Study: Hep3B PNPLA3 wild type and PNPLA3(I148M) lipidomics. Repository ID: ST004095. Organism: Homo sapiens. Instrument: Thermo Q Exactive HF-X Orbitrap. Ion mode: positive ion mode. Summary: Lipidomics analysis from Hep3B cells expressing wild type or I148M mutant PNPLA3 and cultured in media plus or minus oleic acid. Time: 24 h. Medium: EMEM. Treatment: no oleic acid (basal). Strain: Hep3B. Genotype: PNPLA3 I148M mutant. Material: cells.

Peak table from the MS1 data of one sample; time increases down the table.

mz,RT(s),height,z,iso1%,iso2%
282.2789,1321,1.0e6,-,-,-
1599.4940,1321,9.3e5,1,105,78
828.7221,1321,8.4e5,-,-,-
606.5531,1321,8.4e5,-,-,-
637.6237,1321,6.6e5,-,-,-
1425.3108,1321,6.5e5,-,-,-
989.8602,1321,6.4e5,-,-,-
1417.2556,1321,6.2e5,-,-,-
603.5341,1321,5.3e5,-,-,-
708.6651,1321,5.1e5,1,70,-
527.4344,1321,4.9e5,-,-,-
1527.3589,1322,3.9e6,1,117,69
1689.5428,1322,1.9e6,1,140,89
755.6700,1322,1.2e6,1,63,-
1715.5556,1322,1.1e6,1,93,70
383.3304,1322,9.8e5,-,-,-
1463.3302,1322,8.2e5,1,127,-
246.2426,1322,5.2e5,-,-,-
990.9061,1323,3.5e6,1,71,30
1554.3781,1323,2.0e6,1,64,-
1553.3749,1323,1.2e6,-,-,-
663.6396,1323,8.0e5,-,-,-
1851.7252,1323,7.0e5,1,152,-
746.5622,1323,6.6e5,-,-,-
645.6297,1323,5.7e5,-,-,-
1573.4815,1323,5.3e5,-,-,-
704.6300,1324,1.7e6,-,-,-
803.6677,1324,1.3e6,1,66,-
1825.7117,1324,1.2e6,1,117,94
1663.5272,1324,1.1e6,1,96,-
760.6944,1324,1.0e6,-,-,-
825.7230,1324,6.6e5,-,-,-
400.3206,1324,5.3e5,-,-,-
635.5970,1325,4.1e6,1,45,-
607.5656,1325,3.7e6,1,47,-
579.5345,1325,3.3e6,1,38,-
734.6798,1325,1.4e6,1,70,-
761.6985,1325,7.8e5,-,-,-
703.6539,1325,7.6e5,-,-,-
228.1957,1325,5.1e5,-,-,-
964.8900,1326,5.3e6,1,68,39
929.7922,1326,3.4e6,1,52,26
1799.6973,1326,1.4e6,1,104,90
909.7607,1326,9.4e5,-,-,-
214.3591,1326,8.8e5,-,-,-
1022.9113,1326,7.0e5,-,-,-
571.4608,1326,5.8e5,-,-,-
681.5942,1326,5.7e5,-,-,-
227.2117,1326,5.3e5,-,-,-
1000.9282,1327,6.5e6,1,74,34
683.6082,1327,3.8e6,-,-,-
1283.2343,1327,1.0e6,1,112,63
748.6976,1327,9.4e5,-,-,-
749.6992,1327,8.6e5,-,-,-
1547.4647,1327,8.5e5,1,105,91
713.6548,1327,8.5e5,-,-,-
1023.9128,1327,7.4e5,-,-,-
1922.8411,1327,6.5e5,-,-,-
916.9241,1327,6.3e5,-,-,-
900.9086,1327,6.3e5,-,-,-
850.7849,1327,6.1e5,-,-,-
549.4869,1327,5.6e5,-,-,-
731.6665,1327,5.4e5,-,-,-
1295.2344,1328,5.1e6,1,94,48
656.6339,1328,1.2e6,1,49,-
1024.9254,1328,9.4e5,1,48,-
1933.8346,1328,1.0e6,1,160,-
1300.1882,1328,7.9e5,1,110,-
979.8650,1329,1.3e6,1,60,33
1361.2815,1329,1.2e6,1,109,-
1030.9355,1329,7.0e5,1,49,-
953.8504,1331,1.2e6,1,72,22
1004.9211,1331,6.8e5,1,55,-
1090.9737,1332,7.2e5,1,96,39
1335.2650,1332,5.3e5,-,-,-
998.9107,1333,9.3e5,1,63,-
786.7111,1333,6.6e5,1,54,27
918.8837,1333,5.3e5,-,-,-
350.3260,1334,4.9e5,-,-,-
1349.2813,1335,4.1e6,1,94,53
746.6580,1335,3.6e6,-,-,-
919.8859,1335,5.9e5,-,-,-
942.8847,1335,5.9e5,1,80,-
1047.9829,1336,4.5e6,1,90,32
1380.2468,1336,3.9e6,1,114,61
1358.2698,1336,2.5e6,1,113,56
257.2262,1336,1.9e6,-,-,-
243.2108,1336,1.8e6,-,-,-
259.2419,1336,1.5e6,-,-,-
215.1794,1336,1.5e6,-,-,-
752.6906,1336,1.3e6,1,59,-
313.1432,1336,1.3e6,-,-,-
679.6362,1336,1.2e6,1,58,-
233.2262,1336,1.1e6,-,-,-
273.2574,1336,9.8e5,-,-,-
537.5351,1336,8.7e5,-,-,-
203.1794,1336,8.7e5,-,-,-
717.5934,1336,8.3e5,-,-,-
732.5490,1336,7.2e5,-,-,-
367.2847,1336,6.9e5,-,-,-
